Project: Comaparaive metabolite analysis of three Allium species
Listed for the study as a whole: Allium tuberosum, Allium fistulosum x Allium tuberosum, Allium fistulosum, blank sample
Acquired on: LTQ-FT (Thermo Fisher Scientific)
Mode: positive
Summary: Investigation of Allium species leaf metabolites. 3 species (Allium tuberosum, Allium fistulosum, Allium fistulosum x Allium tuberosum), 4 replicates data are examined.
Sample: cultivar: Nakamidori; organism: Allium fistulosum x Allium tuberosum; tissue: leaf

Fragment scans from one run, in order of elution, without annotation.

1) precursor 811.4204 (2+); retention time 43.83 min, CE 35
   m/z (Th)  norm. int.
   308.1609          56
   666.0609         193
   666.9307          41
   679.8145         442
   680.5213         448
   722.5850         158
   723.4470          54
   727.7688          68
   736.2982         836
   737.0598        1000
   788.1201         282
   789.0294          68
   793.6120         140
   801.9988          67
   994.4516          66
  1065.4777         108
  1066.4926          57
  1164.5284         239
  1165.6008         141
  1166.5232          44
  1221.4949          83
  1222.5693          84

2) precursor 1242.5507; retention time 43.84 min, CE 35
   m/z (Th)  norm. int.
   455.3073         215
   513.3817        1000
   607.2781         186
   737.6110         294
   741.2524         147
   882.6477         702
   904.6500         677
  1029.7023         422
  1039.0306         451
  1117.5801          98
  1135.4357         236
  1181.1833         432
  1182.5884         412
  1202.9773         749
  1213.7396         147
  1223.5841         442
  1224.4084         752

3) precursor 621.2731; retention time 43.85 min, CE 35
   m/z (Th)  norm. int.
   533.2707          49
   561.2668        1000
   562.2675         194
   589.2384         111
   593.2694         276
   594.3284          65

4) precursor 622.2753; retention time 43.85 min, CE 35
   m/z (Th)  norm. int.
   529.2566          28
   533.3064          38
   534.2723          31
   561.2943        1000
   562.2960         547
   563.3087          52
   589.2487         117
   590.2175          59
   593.2984         269
   594.3303         157
   595.3144          20

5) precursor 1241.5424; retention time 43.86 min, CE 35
   m/z (Th)  norm. int.
   387.8329         229
   559.5958         227
   588.2029         636
   619.3728         148
   742.2709         323
   811.4917         348
   835.7800         646
   984.2631         174
  1054.4869         186
  1055.6765        1000
  1079.5846         183
  1150.7278         224
  1163.6591         148
  1178.2842         209
  1188.5859         544
  1196.4801         332
  1200.7671         184
  1207.8145         122
  1209.5208         604
  1212.5671         237

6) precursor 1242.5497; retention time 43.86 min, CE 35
   m/z (Th)  norm. int.
   485.4957         319
   509.1284         103
   523.8673         546
   558.6656         141
   607.4158        1000
   621.6016         292
   756.6453         328
   791.1138         627
   804.2582         266
   854.0614         278
   866.7778         487
   971.5620         309
  1083.0186         508
  1160.4601         112
  1185.3965         436
  1191.6675         151
  1209.9149          96
  1211.2953         281
  1223.3796         806

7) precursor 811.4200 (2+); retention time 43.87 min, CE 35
   m/z (Th)  norm. int.
   666.0675         132
   666.9355          32
   679.8026         264
   680.5217         294
   722.6248         141
   723.5084          32
   728.0630          34
   736.6271        1000
   737.5777         179
   788.2272         188
   789.0669          44
   793.2794          74
   794.0259          44
   801.7467          70
   994.4920          40
  1065.4966          83
  1066.4255          36
  1164.5879         170
  1165.5708         126
  1166.5947          42
  1221.5244          69
  1222.5109          44

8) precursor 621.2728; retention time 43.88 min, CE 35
   m/z (Th)  norm. int.
   487.2404          23
   529.2968          24
   533.2515          46
   561.2555        1000
   562.2766         218
   589.2717         116
   590.3927          24
   593.2725         302
   594.2587          66

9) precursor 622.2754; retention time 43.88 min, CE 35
   m/z (Th)  norm. int.
   529.2418          27
   533.2886          46
   561.3145        1000
   562.2700         445
   563.3185          29
   589.2776         104
   590.2915          42
   593.2818         270
   594.2708         132

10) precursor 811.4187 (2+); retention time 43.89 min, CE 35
   m/z (Th)  norm. int.
   308.3020          26
   665.8770          77
   666.6346          46
   679.7558         266
   680.4971         288
   722.6331         121
   727.7388          40
   736.5330        1000
   737.5901         185
   788.0768         159
   789.0706          53
   792.7703          34
   793.6755          82
   801.6920          56
   994.5076          40
  1065.4181          67
  1066.4985          49
  1164.5758         175
  1165.5703          80
  1166.5276          33
  1221.5601          63
  1222.6528          43

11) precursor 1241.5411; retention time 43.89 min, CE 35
   m/z (Th)  norm. int.
   572.1431        1000
   620.1841         166
   621.1632         231
   672.3883         120
   691.1067         167
   693.3700         203
   812.1696         351
   817.7186         409
   893.9248         476
   947.8856          66
  1130.7490         329
  1180.7727         417
  1204.3838         314
  1219.7029         907
  1221.9644         489
  1223.3500         368

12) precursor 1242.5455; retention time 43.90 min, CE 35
   m/z (Th)  norm. int.
   531.4480         289
   533.2957         232
   647.1619         202
   648.2114          56
   677.2164         355
   701.8436         136
   839.4194         243
   923.6829        1000
   975.4722         389
   988.0251          74
  1059.7924         249
  1120.2417         152
  1183.6224         271
  1185.7096         327
  1187.0513         226
  1191.3776         435
  1205.4739         323
  1209.2153         107
  1211.2904         203
  1213.4640         163

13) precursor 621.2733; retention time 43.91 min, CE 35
   m/z (Th)  norm. int.
   529.2618          24
   533.2286          47
   561.3127        1000
   562.2630         203
   589.3506          97
   590.4326          22
   593.2827         276
   594.3648          58

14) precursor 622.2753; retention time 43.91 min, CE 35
   m/z (Th)  norm. int.
   529.2045          21
   533.3251          49
   534.2993          23
   561.2974        1000
   562.2830         468
   563.2510          41
   589.2874         102
   590.3197          58
   593.2938         277
   594.2975         150

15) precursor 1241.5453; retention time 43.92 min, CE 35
   m/z (Th)  norm. int.
   361.1747          99
   529.8594         144
   757.0006         302
   767.7587         279
   823.1271         118
   826.9143         511
   983.5576         153
   986.2516         263
   987.1592         368
  1030.0840         257
  1030.8965         368
  1040.1954         386
  1078.5068         248
  1100.3792         718
  1111.7151         288
  1197.1558         855
  1208.8002        1000
  1209.6293         195
  1212.3778         625
  1212.9824         278

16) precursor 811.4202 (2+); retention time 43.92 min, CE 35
   m/z (Th)  norm. int.
   308.1919          31
   666.0402         114
   666.9836          31
   680.1085         526
   681.0869          82
   722.6644         159
   727.6958          41
   736.5839        1000
   737.4803         177
   788.1302         194
   789.1408          59
   793.2415          66
   794.0199          37
   802.0215          51
   994.4280          40
  1065.4880          80
  1066.5962          52
  1164.5187         169
  1165.5465         102
  1166.5759          30
  1221.5509          68
  1222.5834          38

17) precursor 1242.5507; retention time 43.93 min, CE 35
   m/z (Th)  norm. int.
   429.2233         107
   439.2294         340
   610.2393         114
   614.6335         176
   619.6940         167
   648.6092         307
   660.6833         402
   735.3948         313
   755.6597         109
   931.9575         207
   961.6039         496
   975.4363         395
   976.2903         215
  1024.1370         427
  1039.4341         254
  1079.2894         329
  1165.5051         134
  1166.1191        1000
  1205.7941         286
  1209.4917         117
  1210.3588         340
  1223.6306         626

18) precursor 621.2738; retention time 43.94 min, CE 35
   m/z (Th)  norm. int.
   529.2629          23
   533.2671          54
   561.2822        1000
   562.3712         186
   589.2142          94
   593.3641         274
   594.3526          55

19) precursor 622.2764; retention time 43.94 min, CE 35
   m/z (Th)  norm. int.
   487.3251          21
   529.2128          25
   533.2835          41
   534.3480          29
   561.2639        1000
   562.2678         583
   563.3144          58
   589.2838         112
   590.3021          59
   593.2886         296
   594.2932         154

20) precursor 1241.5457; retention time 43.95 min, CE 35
   m/z (Th)  norm. int.
   481.3205         287
   605.0986         357
   653.3690         513
   719.9974         422
   770.4542         336
   905.3597         143
  1010.9181         282
  1026.9490         850
  1082.1786         639
  1098.5911         110
  1121.6879         290
  1126.5637         443
  1163.1998         396
  1168.8096         197
  1178.9900         446
  1180.6641         206
  1185.6010         545
  1196.7009         286
  1210.6643         858
  1212.3857        1000
  1214.8452         188
  1216.2723         458

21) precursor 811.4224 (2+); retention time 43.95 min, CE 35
   m/z (Th)  norm. int.
   665.7811          70
   666.5585          77
   679.8080         263
   680.4167         227
   681.0770          96
   722.3758          78
   723.0865         100
   728.1339          39
   736.5528        1000
   737.5219         183
   788.1384         194
   789.0089          33
   792.8446          36
   793.6152          67
   801.7092          57
   994.5344          36
  1065.4763          69
  1066.5417          34
  1164.5288         169
  1165.5510          91
  1221.5962          60
  1222.5682          37

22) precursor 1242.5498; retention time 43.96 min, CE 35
   m/z (Th)  norm. int.
   571.3427         221
   607.3566        1000
   744.6570         215
   799.6953         265
   810.9280         215
   901.0955         202
   941.5536         313
   943.4603         682
   953.5145         409
   961.3760         442
   985.5837         530
  1057.2844         580
  1080.0791         454
  1088.6155         618
  1097.6851         823
  1100.5287         480
  1101.2114         441
  1187.3864         450
  1213.7157         126

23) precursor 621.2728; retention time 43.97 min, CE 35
   m/z (Th)  norm. int.
   529.2247          29
   533.3391          47
   561.2946        1000
   562.3802         220
   589.1746         109
   590.2085          22
   593.3234         303
   594.3049          57

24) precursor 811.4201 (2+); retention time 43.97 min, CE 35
   m/z (Th)  norm. int.
   456.3352          29
   666.1279         120
   666.9428          29
   679.8536         264
   680.5311         261
   722.6341         116
   727.7647          36
   736.5657        1000
   737.5233         194
   788.1432         178
   789.1324          42
   793.2302          66
   794.1241          33
   801.7396          73
   994.4996          31
  1065.4648          75
  1066.5056          46
  1164.5374         165
  1165.6215         113
  1166.6460          31
  1221.5765          69
  1222.6033          33

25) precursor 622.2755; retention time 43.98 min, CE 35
   m/z (Th)  norm. int.
   487.2325          20
   529.2108          23
   533.3456          42
   534.3258          26
   561.3098        1000
   562.3015         461
   563.3600          33
   589.2062         113
   590.2280          48
   593.3049         278
   594.3273         124

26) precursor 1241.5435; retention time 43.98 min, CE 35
   m/z (Th)  norm. int.
   487.8083          97
   492.4430         252
   500.5767         114
   503.5317         240
   647.1950          92
   733.4933         137
   838.0555         378
   965.1204         462
  1096.4805         143
  1111.9360         518
  1121.7891         183
  1151.8405          87
  1204.7800         223
  1208.3468         168
  1210.9100        1000
  1212.1024         120
  1213.7689         259
  1219.6798         728
  1222.9290         246

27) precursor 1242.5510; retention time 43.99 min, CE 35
   m/z (Th)  norm. int.
   555.4471          99
   561.5315         362
   565.0455         420
   607.5949         128
   647.5534         646
   741.8624         197
   770.8271         280
   811.0748        1000
   813.6017         482
   918.5330         167
   937.8945         280
   960.5685         788
   976.0144         793
  1063.5161         852
  1079.8169         492
  1121.3491         432
  1131.5283         909
  1195.2190         382
  1198.1700         412
  1210.8223         507
  1213.0349         236
  1214.6760         118

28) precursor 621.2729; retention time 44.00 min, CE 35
   m/z (Th)  norm. int.
   487.3533          21
   529.2418          27
   533.3145          47
   561.3207        1000
   562.3038         212
   589.2454         108
   593.3463         267
   594.3152          66

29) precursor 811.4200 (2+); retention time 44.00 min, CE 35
   m/z (Th)  norm. int.
   666.1348         186
   680.1232         770
   681.0604         134
   722.6682         191
   723.6264          39
   727.7413          73
   736.3676        1000
   737.0433         795
   738.0719          48
   788.1523         266
   789.0580          67
   793.2441          84
   794.0334          82
   801.7607          93
   994.4455          50
  1065.5544         110
  1066.5261          60
  1164.5500         232
  1165.5635         151
  1166.5853          48
  1221.5665         104
  1222.5292          70

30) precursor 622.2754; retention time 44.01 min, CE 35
   m/z (Th)  norm. int.
   529.2056          26
   533.3577          45
   534.3957          28
   561.2728        1000
   562.2700         560
   563.3040          44
   589.2919         100
   590.2354          57
   593.2930         259
   594.2947         159

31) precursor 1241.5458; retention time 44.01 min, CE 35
   m/z (Th)  norm. int.
   527.1669         266
   581.2035         166
   619.2314         543
   644.4504         438
   655.2991         696
   692.6992         332
   914.0696         123
   942.2371         835
   972.2949         448
   987.6130         367
  1012.6251         195
  1037.0808         708
  1088.7915         649
  1155.7979         201
  1180.1455         279
  1183.6726         590
  1198.2590          95
  1204.3230         204
  1211.3723         177
  1213.6255        1000
  1218.7365         815

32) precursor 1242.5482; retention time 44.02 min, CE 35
   m/z (Th)  norm. int.
   427.2670         122
   579.2571         343
   608.4224         229
   621.4707         305
   644.1956         184
   882.4833         153
   915.5956         458
  1003.6519         517
  1013.5728         198
  1030.7155         175
  1042.4976         456
  1055.4729         277
  1122.9417         715
  1131.6045         245
  1184.5210         504
  1185.1404        1000

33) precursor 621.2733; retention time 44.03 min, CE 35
   m/z (Th)  norm. int.
   529.2451          27
   533.2677          54
   561.3220        1000
   562.2869         199
   589.2768         118
   593.2866         291
   594.2806          65

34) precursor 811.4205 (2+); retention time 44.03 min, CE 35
   m/z (Th)  norm. int.
   308.1674          31
   665.8372          78
   666.5368          66
   680.0735         492
   681.0109          97
   722.6035         126
   727.7308          30
   736.6135        1000
   737.4663         181
   788.1112         174
   789.1337          34
   793.1105          67
   794.0638          49
   801.7535          68
   994.4763          41
  1065.5121          64
  1066.5382          34
  1164.5732         154
  1165.5277          84
  1166.6794          40
  1221.5643          56
  1222.5518          43

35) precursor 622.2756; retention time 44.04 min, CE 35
   m/z (Th)  norm. int.
   529.2288          21
   533.3333          46
   534.3076          30
   561.3013        1000
   562.2812         512
   563.2788          42
   589.2646         111
   590.2911          57
   593.3401         273
   594.3383         149

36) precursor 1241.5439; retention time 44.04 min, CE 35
   m/z (Th)  norm. int.
   502.6060         245
   550.1838         289
   637.3810         188
   744.6539         308
   883.1959         341
   905.6598         321
   907.4200         311
   909.1757         158
   932.8760         385
   984.1311         121
  1082.8083         451
  1093.7438         814
  1155.2291         518
  1177.3805         276
  1180.4443         595
  1203.5490         517
  1205.7902         792
  1208.3865         320
  1209.8085         381
  1213.8521         510
  1218.8889        1000
  1222.5540         506

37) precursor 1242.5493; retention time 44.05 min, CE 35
   m/z (Th)  norm. int.
   478.9689         374
   485.9297         642
   659.2175         437
   681.1331        1000
   781.9671         609
   810.9692         418
   931.0273         123
   983.1904         175
  1122.1292         252
  1128.6963         149
  1178.6398         818
  1195.5105         558
  1209.2705         280
  1223.8079         423

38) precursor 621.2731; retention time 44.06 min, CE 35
   m/z (Th)  norm. int.
   529.2692          21
   533.3013          48
   561.2965        1000
   562.3688         211
   589.2118         102
   593.3335         290
   594.3177          60

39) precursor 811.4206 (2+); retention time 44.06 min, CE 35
   m/z (Th)  norm. int.
   665.8122          61
   666.4299          62
   680.0499         516
   681.0346          98
   722.3804          79
   723.1212          80
   727.6266          45
   736.5758        1000
   737.4875         207
   787.8889         115
   788.5969         109
   793.1996          67
   794.1246          47
   801.5783          51
   994.3845          46
  1065.4520          57
  1066.5486          45
  1164.5214         148
  1165.5730          98
  1166.6205          36
  1221.5303          67
  1222.5400          41

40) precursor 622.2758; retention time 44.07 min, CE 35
   m/z (Th)  norm. int.
   487.2365          21
   529.2344          23
   533.3297          47
   534.3774          23
   561.2819        1000
   562.2758         415
   563.2428          30
   589.2764         109
   590.2702          38
   593.2620         274
   594.3264         136

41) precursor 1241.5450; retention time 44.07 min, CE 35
   m/z (Th)  norm. int.
   405.2935          97
   503.4678         138
   619.4662         284
   647.3917         165
   811.2549         418
  1014.6311          92
  1027.8357         633
  1031.3926         310
  1045.3824          94
  1135.6844         525
  1194.5850         654
  1195.4888         189
  1205.1470          93
  1209.6300         367
  1212.1458         328
  1213.4772        1000

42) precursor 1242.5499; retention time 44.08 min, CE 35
   m/z (Th)  norm. int.
   407.4189         190
   460.8875         886
   485.4203         281
   569.2433          99
   594.0184         252
   621.1295         189
   642.2691         199
   647.5352         315
   755.8358         625
   802.5688          99
   811.3894         583
  1001.1948         376
  1043.6823         397
  1048.4753         751
  1116.3376         373
  1153.7092        1000
  1166.7887         144
  1182.1021         313
  1196.7415         511
  1198.4536         769
  1223.6721         262
  1224.6721         279

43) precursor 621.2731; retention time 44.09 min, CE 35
   m/z (Th)  norm. int.
   533.3425          39
   561.3012        1000
   562.2667         197
   589.2650          98
   590.2479          20
   593.2813         272
   594.3505          48

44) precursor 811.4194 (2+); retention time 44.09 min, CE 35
   m/z (Th)  norm. int.
   308.1385          34
   666.0717         136
   680.0869         462
   681.0057         118
   722.6890         117
   727.6926          33
   728.4920          24
   736.5801        1000
   737.4767         220
   788.1094         165
   789.1353          37
   793.3719          76
   794.0735          34
   801.7786          68
   994.5000          37
  1065.5439          51
  1066.5525          44
  1164.5107         157
  1165.6028          94
  1166.5890          33
  1221.6315          76
  1222.6018          55

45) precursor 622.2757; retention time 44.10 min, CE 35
   m/z (Th)  norm. int.
   487.2334          24
   529.2420          28
   533.3141          40
   534.3329          22
   561.2714        1000
   562.2538         496
   563.2921          40
   589.2796          99
   590.2917          40
   593.2782         275
   594.2949         134

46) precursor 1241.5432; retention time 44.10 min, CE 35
   m/z (Th)  norm. int.
   410.8488         115
   446.3716         134
   460.5195         248
   647.2250         534
   851.4231         200
  1027.9030         352
  1058.4417         658
  1100.8990         118
  1121.2417         352
  1137.1740         286
  1170.4019         679
  1181.2404         124
  1191.8470         248
  1196.6937         115
  1204.5298         373
  1206.0125         324
  1208.4375         871
  1209.2401         232
  1210.7391         243
  1214.3506        1000

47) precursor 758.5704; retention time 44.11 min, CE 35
   m/z (Th)  norm. int.
   280.9144         140
   329.0963         203
   366.3353         174
   428.9654         138
   443.0627         173
   465.0787         134
   478.2269         307
   496.4250         263
   502.3464        1000
   520.1417         167
   542.1462          97
   552.0007         309
   559.3813         141
   575.3791         140
   586.5644         220
   607.5974         210
   617.8336         126
   668.6648         107
   722.6266         119
   726.6237         146
   733.3074         137
   740.3910         573

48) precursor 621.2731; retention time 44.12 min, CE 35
   m/z (Th)  norm. int.
   487.3230          23
   529.2241          28
   533.3090          49
   561.3002        1000
   562.2999         189
   589.2360         114
   593.3121         294
   594.3795          57

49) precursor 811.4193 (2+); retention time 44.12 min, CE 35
   m/z (Th)  norm. int.
   666.1102         167
   666.9611          35
   680.1180         521
   681.0574          81
   722.3676          86
   723.1215          88
   736.5721        1000
   737.5142         195
   787.8289         123
   788.5291         109
   793.1577          76
   794.0416          46
   801.9988          64
   994.3987          38
   995.5732          28
  1065.5015          65
  1066.4680          41
  1164.4690         183
  1165.5299         121
  1166.5155          33
  1221.6104          56
  1222.6455          43

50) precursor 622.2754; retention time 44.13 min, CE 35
   m/z (Th)  norm. int.
   487.2808          23
   529.1752          27
   533.2742          43
   534.4621          27
   561.2933        1000
   562.3153         611
   563.2618          65
   589.2354         104
   590.2947          68
   593.3198         285
   594.2816         185
   595.3013          30

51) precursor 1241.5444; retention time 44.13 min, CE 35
   m/z (Th)  norm. int.
   529.0433         154
   539.3579         191
   575.7313         195
   812.0927         834
   835.8599         198
   904.9910         463
   926.6040         161
   929.1869         132
   937.2921         249
   960.3749         351
   967.3440         854
   985.4182         336
  1034.3989         337
  1055.2329         261
  1083.0732         149
  1095.7576         679
  1172.2711         228
  1208.3516         736
  1209.3748         517
  1213.4753         187
  1222.5358        1000
  1223.6260         278

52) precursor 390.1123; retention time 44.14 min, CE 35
   m/z (Th)  norm. int.
   119.0398          92
   136.9648         370
   164.0477         333
   165.0953         106
   179.1948         256
   193.0312         141
   241.0764         137
   284.0823         105
   308.0204         978
   308.8432          96
   315.9268         132
   321.9760         420
   334.2965          88
   343.3240         135
   346.1110          91
   349.3494         101
   360.0183         100
   361.0951         289
   371.3368         301
   372.2981         547
   375.0522        1000
   376.3813         245

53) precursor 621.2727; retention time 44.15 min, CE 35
   m/z (Th)  norm. int.
   529.1884          22
   533.3480          53
   561.2414        1000
   562.2439         170
   589.2704         102
   590.2489          24
   593.2823         272
   594.3715          52

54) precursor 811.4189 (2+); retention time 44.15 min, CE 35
   m/z (Th)  norm. int.
   308.1107          30
   666.1288         129
   680.0867         504
   681.0725          88
   722.4030          99
   723.1601          70
   727.7219          58
   736.5928        1000
   737.4802         198
   788.0981         224
   788.9659          47
   792.9301          36
   793.6255          67
   801.7109          68
   994.4654          37
  1065.5029          74
  1066.4451          39
  1164.5349         178
  1165.4919         111
  1166.6143          33
  1221.5608          64
  1222.6235          49

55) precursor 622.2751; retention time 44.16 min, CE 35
   m/z (Th)  norm. int.
   529.2238          24
   533.2888          41
   534.3426          26
   561.2921        1000
   562.2795         524
   563.2895          40
   589.2797         101
   590.2917          60
   593.2952         260
   594.3045         140

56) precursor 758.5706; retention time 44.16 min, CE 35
   m/z (Th)  norm. int.
   281.0659         147
   383.3858         151
   384.2228         166
   415.7819         123
   426.9286         110
   447.8632         163
   462.3392         105
   478.3981         143
   496.4556         338
   502.2518         638
   517.3760         158
   520.2999         122
   535.3340         130
   561.0690         114
   589.0317         107
   607.0637         288
   669.6549         147
   683.2806         196
   712.0954         289
   722.5212         214
   730.6518         244
   740.1909        1000

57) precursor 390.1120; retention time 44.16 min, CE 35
   m/z (Th)  norm. int.
   137.0676         210
   164.1676         348
   165.1395         151
   308.0732         676
   309.0313         150
   317.1259         111
   319.3983         108
   322.0739         199
   333.3433          94
   335.2058          73
   347.2667         135
   353.8389         109
   355.4336          88
   358.1793         132
   361.4138         272
   362.1840         108
   368.0188         118
   372.3158         452
   374.2581         357
   375.2104        1000
   376.1876         204
   388.2861          81

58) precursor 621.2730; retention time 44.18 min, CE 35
   m/z (Th)  norm. int.
   529.2726          25
   533.2864          47
   561.2923        1000
   562.3060         216
   589.2541         108
   593.2873         279
   594.3701          60

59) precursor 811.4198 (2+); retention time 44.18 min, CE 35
   m/z (Th)  norm. int.
   665.7463          66
   666.4941          75
   680.0788         495
   681.0003          86
   722.3593          71
   723.0928          79
   727.5581          31
   728.3127          26
   736.5724        1000
   737.5022         196
   788.1110         175
   789.0900          39
   793.2787          73
   801.7104          60
   994.3960          31
  1065.4845          88
  1066.5078          46
  1164.5370         143
  1165.5552         100
  1166.5254          31
  1221.5815          87
  1222.6716          41

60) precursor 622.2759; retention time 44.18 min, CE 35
   m/z (Th)  norm. int.
   529.1746          23
   533.3134          44
   534.3418          26
   561.2729        1000
   562.2720         594
   563.3687          68
   589.2534         107
   590.3260          59
   593.2935         273
   594.3002         166
   595.3078          24

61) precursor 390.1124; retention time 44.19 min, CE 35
   m/z (Th)  norm. int.
   136.9621         162
   164.0341         202
   178.1746         166
   179.1779         109
   234.0720         128
   253.2423         129
   267.3012          70
   307.9871        1000
   319.1281         214
   332.4080         120
   347.2332         139
   354.8769          89
   358.4301          80
   361.1989         158
   362.1261          80
   368.3127          76
   371.2516         276
   372.2605         380
   373.3075         143
   375.2554         781
   376.1363         246
   388.1994          81

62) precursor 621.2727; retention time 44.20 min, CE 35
   m/z (Th)  norm. int.
   533.3253          48
   561.2597        1000
   562.2711         204
   589.2853         110
   590.3270          21
   593.2985         275
   594.2906          66

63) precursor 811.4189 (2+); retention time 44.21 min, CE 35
   m/z (Th)  norm. int.
   666.1586         182
   666.9916          69
   679.8636         452
   680.5502         401
   681.4272          58
   722.6505         214
   727.6911          68
   736.2955         884
   737.0729        1000
   788.1080         259
   788.9424          59
   792.9133          59
   793.8243          98
   801.7661          84
   994.4775          53
  1065.4653         130
  1066.5344          54
  1164.4912         233
  1165.5857         174
  1166.5886          60
  1221.5591         102
  1222.5740          61
